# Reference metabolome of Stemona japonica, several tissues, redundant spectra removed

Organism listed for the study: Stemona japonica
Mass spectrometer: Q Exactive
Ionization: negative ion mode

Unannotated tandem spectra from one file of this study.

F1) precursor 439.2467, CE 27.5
m/e = 439.242,409.131,379.154,324.901,241.124,61.988,59.014
Relative = 0.56,0.29,0.35,0.24,0.57,1.00,0.27

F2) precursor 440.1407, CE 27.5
m/e = 61.988
Relative = 1.00

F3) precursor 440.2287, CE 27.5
m/e = 263.232,230.167,186.969,61.988,59.014
Relative = 0.15,0.14,0.13,0.41,1.00

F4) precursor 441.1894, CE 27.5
m/e = 441.190,274.127,123.016,70.056
Relative = 1.00,0.05,0.05,0.11

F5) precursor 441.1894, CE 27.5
m/e = 441.190,274.127,123.016,70.056
Relative = 1.00,0.05,0.05,0.11

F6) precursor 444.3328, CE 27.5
m/e = 426.925,290.857,253.754,162.839,59.014
Relative = 0.17,0.15,0.17,1.00,0.20

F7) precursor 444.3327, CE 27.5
m/e = 143.727,117.718,82.642,71.095,59.014,57.529
Relative = 0.88,0.87,0.95,0.94,0.93,1.00

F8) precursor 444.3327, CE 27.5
m/e = 333.208,162.769,121.590,69.380,62.245,57.792,56.853,56.625
Relative = 0.63,0.32,0.31,1.00,0.32,0.30,0.27,0.31

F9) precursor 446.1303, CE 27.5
m/e = 61.988
Relative = 1.00

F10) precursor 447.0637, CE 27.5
m/e = 377.270,279.233,243.018,226.009,225.007,208.976,107.050,74.991
Relative = 0.15,0.70,0.11,0.05,1.00,0.43,0.05,0.04

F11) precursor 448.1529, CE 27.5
m/e = 419.185,164.836,162.839,160.842,152.996,125.874,123.879,96.960,78.959,61.988
Relative = 0.08,0.61,0.06,0.52,0.19,0.05,0.05,0.08,0.09,1.00

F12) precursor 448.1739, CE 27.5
m/e = 61.988
Relative = 1.00
